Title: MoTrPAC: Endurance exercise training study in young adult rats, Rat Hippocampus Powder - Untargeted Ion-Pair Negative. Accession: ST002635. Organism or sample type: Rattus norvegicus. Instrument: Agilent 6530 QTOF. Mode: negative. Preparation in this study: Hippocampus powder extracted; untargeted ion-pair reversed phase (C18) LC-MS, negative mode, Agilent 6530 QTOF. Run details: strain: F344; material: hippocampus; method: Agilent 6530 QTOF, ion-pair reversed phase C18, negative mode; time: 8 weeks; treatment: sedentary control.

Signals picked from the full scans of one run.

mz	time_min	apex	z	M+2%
1035.928	2.52	1.0e3	-	-
538.990	2.54	1.6e3	-	-
540.970	2.54	1.0e3	-	-
587.037	2.55	1.2e3	-	-
734.926	2.55	1.0e3	-	-
588.025	2.57	1.1e3	-	-
796.960	2.59	1.2e3	-	-
714.956	2.60	1.5e3	-	-
732.933	2.60	1.3e3	-	-
614.921	2.60	1.2e3	-	-
636.965	2.60	1.2e3	-	-
556.971	2.62	3.3e3	1	55
217.003	2.62	2.3e3	-	-
638.971	2.62	1.9e3	-	-
381.009	2.62	1.6e3	-	-
720.965	2.62	1.3e3	-	-
658.945	2.62	1.2e3	-	-
690.914	2.62	1.1e3	-	-
463.011	2.64	2.1e3	-	-
616.925	2.64	1.4e3	-	-
234.977	2.64	1.2e3	-	-
456.995	2.65	1.9e3	-	-
580.987	2.65	1.6e3	-	-
141.017	2.65	1.4e3	-	-
640.969	2.65	1.4e3	-	-
562.987	2.65	1.4e3	-	-
299.007	2.65	1.3e3	-	-
650.933	2.65	1.1e3	-	-
587.006	2.65	1.0e3	-	-
480.986	2.67	2.5e3	-	-
474.969	2.67	1.9e3	-	-
498.984	2.67	1.8e3	-	-
598.959	2.67	1.5e3	-	-
620.993	2.67	1.5e3	-	-
532.922	2.67	1.3e3	-	-
516.953	2.67	1.2e3	-	-
632.888	2.67	1.2e3	-	-
576.943	2.67	1.1e3	-	-
398.981	2.67	1.0e3	-	-
374.993	2.69	1.6e3	-	-
574.948	2.69	1.5e3	-	-
632.954	2.69	1.2e3	-	-
504.999	2.69	1.1e3	-	-
654.921	2.69	1.1e3	-	-
652.921	2.69	1.0e3	-	-
422.997	2.72	1.2e3	-	-
381.008	2.84	1.2e3	-	-
592.937	2.84	1.2e3	-	-
99.926	3.05	1.4e3	-	-
574.955	3.10	1.0e3	-	-
574.947	3.17	1.3e3	-	-
638.973	3.17	1.3e3	-	-
636.881	3.18	1.0e3	-	-
516.954	3.20	1.5e3	-	-
216.854	3.27	3.0e3	1	-
505.001	3.27	1.2e3	-	-
598.957	3.28	1.4e3	-	-
422.997	3.32	1.0e3	-	-
580.986	3.35	1.1e3	-	-
158.939	3.37	3.9e3	-	-
576.942	3.37	1.1e3	-	-
558.964	3.38	1.1e3	-	-
102.976	3.42	1.2e3	-	-
474.969	3.47	1.5e3	-	-
522.062	3.57	1.3e3	-	-
436.109	3.58	1.9e3	1	-
540.035	3.58	1.0e3	-	-
337.063	3.62	1.6e3	-	-
639.081	3.62	1.1e3	-	-
267.074	3.65	1.7e3	-	-
165.960	3.65	1.5e3	-	-
617.099	3.65	1.4e3	-	-
247.973	3.67	1.9e3	-	-
478.100	3.67	1.4e3	-	-
227.961	3.68	4.0e3	-	-
100.934	3.68	3.5e3	-	-
243.977	3.68	1.6e3	-	-
1067.047	3.68	1.3e3	-	-
184.972	3.72	3.6e3	-	-
315.081	3.72	3.1e3	1	-
293.099	3.72	1.6e3	-	-
133.924	3.73	1.5e3	-	-
346.012	3.73	1.2e3	-	-
202.983	3.73	1.2e3	-	-
415.129	3.75	1.7e3	1	-
185.971	3.77	1.2e3	-	-
98.025	3.78	1.4e3	-	-
535.155	3.78	1.4e3	-	-
246.973	3.80	4.2e3	-	-
368.001	3.82	1.8e3	-	-
349.019	3.83	1.9e3	-	-
181.977	3.83	1.6e3	-	-
678.063	3.85	1.4e3	-	-
515.045	3.93	1.4e3	-	-
700.046	3.93	1.3e3	1	-
500.081	3.93	1.1e3	-	-
516.048	3.93	1.0e3	-	-
353.029	3.95	1.5e3	-	-
1040.039	3.98	1.2e3	-	-
706.060	3.98	1.1e3	-	-
537.027	4.00	1.2e3	-	-
907.030	4.00	1.1e3	-	-
716.017	4.00	1.0e3	-	-
540.037	4.02	1.1e3	-	-
522.063	4.02	1.0e3	-	-
723.030	4.02	1.0e3	-	-
891.061	4.02	1.0e3	-	-
722.027	4.02	9.9e2	-	-
429.137	4.03	1.5e3	-	-
451.120	4.08	1.1e3	-	-
158.940	4.10	3.1e3	-	-
216.854	4.10	1.4e3	-	-
1037.931	4.13	2.4e3	1	26
199.851	4.13	1.7e3	-	-
134.895	4.13	1.1e3	-	-
1079.941	4.15	1.6e3	-	-
133.033	4.23	1.0e3	-	-
698.212	4.25	1.6e3	-	-
320.987	4.27	2.1e3	1	-
415.121	4.27	1.4e3	-	-
303.015	4.27	1.3e3	-	-
100.934	4.28	4.1e3	-	-
125.966	4.28	4.0e3	1	-
113.927	4.28	1.8e3	-	-
88.041	4.28	1.5e3	-	-
436.052	4.30	4.4e3	1	-
622.001	4.30	1.5e3	1	-
318.987	4.30	1.4e3	-	-
639.974	4.30	1.2e3	-	-
472.999	4.30	1.1e3	-	-
601.071	4.30	1.0e3	-	-
317.980	4.32	1.4e3	-	-
322.984	4.32	1.1e3	-	-
169.956	4.32	1.0e3	-	-
458.035	4.38	1.1e3	-	-
498.174	4.43	2.5e3	-	-
365.136	4.48	2.1e3	-	-
216.854	4.61	1.3e3	-	-
118.925	4.66	2.2e3	-	-
427.118	4.66	1.4e3	-	-
164.072	4.66	1.2e3	-	-
117.929	4.66	1.1e3	-	-
1037.931	4.68	2.7e3	-	-
442.082	4.68	1.6e3	-	-
246.075	4.68	1.2e3	-	-
504.040	4.68	1.2e3	-	-
199.851	4.70	1.5e3	-	-
1079.940	4.70	1.5e3	-	-
351.133	4.70	1.2e3	-	-
102.976	4.71	3.0e3	-	-
234.976	4.73	1.1e3	-	-
652.179	4.76	1.6e3	-	-
159.941	4.76	1.3e3	-	-
674.161	4.81	1.2e3	-	-
975.206	4.88	3.5e3	1	-
645.090	4.88	1.9e3	-	-
997.193	4.88	1.7e3	1	-
620.137	4.88	1.1e3	-	-
651.104	4.88	9.9e2	-	-
428.027	4.90	4.3e3	1	-
141.017	4.90	1.7e3	-	-
997.187	4.90	1.6e3	1	-
585.071	4.90	1.3e3	-	-
634.153	4.90	1.0e3	1	-
660.053	4.91	1.4e3	-	-
569.103	4.93	3.4e3	-	-
603.041	4.93	1.7e3	-	-
627.018	4.93	1.3e3	-	-
130.945	5.00	2.3e3	-	-
529.921	5.00	1.5e3	-	-
217.003	5.01	1.9e3	-	-
529.925	5.01	1.3e3	-	-
605.910	5.10	1.1e3	-	-
425.080	5.13	1.0e3	-	-
134.895	5.20	1.4e3	-	-
933.161	5.20	1.1e3	-	-
543.020	5.21	1.6e3	-	-
891.114	5.23	3.4e3	1	23
467.034	5.23	1.5e3	-	-
625.024	5.23	1.1e3	-	-
558.992	5.23	1.1e3	-	-
929.063	5.23	1.0e3	-	-
544.979	5.25	2.0e3	1	-
557.985	5.25	1.3e3	-	-
913.095	5.25	1.2e3	-	-
447.922	5.26	1.1e3	-	-
1051.947	5.31	1.2e3	1	-
779.120	5.36	1.1e3	-	-
333.060	5.38	2.8e3	-	-
99.926	5.40	1.4e3	-	-
135.030	5.41	1.9e3	-	-
241.012	5.48	1.1e3	-	-
433.039	5.48	1.0e3	-	-
600.893	5.50	1.1e3	-	-
517.976	5.51	2.8e3	-	-
595.935	5.51	2.4e3	-	-
435.958	5.53	3.8e3	1	-
469.035	5.53	1.9e3	-	-
1023.968	5.53	9.9e2	-	-
465.065	5.55	3.5e3	-	-
